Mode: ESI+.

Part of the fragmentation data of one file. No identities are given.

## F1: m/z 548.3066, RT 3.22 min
[548.3066, 100]

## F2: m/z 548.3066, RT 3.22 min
[85.0288, 66] [112.0761, 72] [117.0967, 41] [177.8992, 42] [207.0108, 45] [209.1536, 100] [241.7921, 47] [268.7423, 45]

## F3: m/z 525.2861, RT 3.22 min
[525.2861, 100]

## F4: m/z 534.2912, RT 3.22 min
[533.2875, 1] [534.2912, 100]

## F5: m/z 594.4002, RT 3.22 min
[594.4001, 100]

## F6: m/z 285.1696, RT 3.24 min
[285.1696, 100]

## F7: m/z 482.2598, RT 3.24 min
[482.2599, 100]

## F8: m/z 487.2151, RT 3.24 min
[487.2152, 100]

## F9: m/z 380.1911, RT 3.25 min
[380.1914, 100]

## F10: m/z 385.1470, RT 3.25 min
[385.1469, 100]

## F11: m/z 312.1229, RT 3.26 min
[312.1230, 100]

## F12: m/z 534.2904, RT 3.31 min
[533.2834, 30] [534.2908, 100]
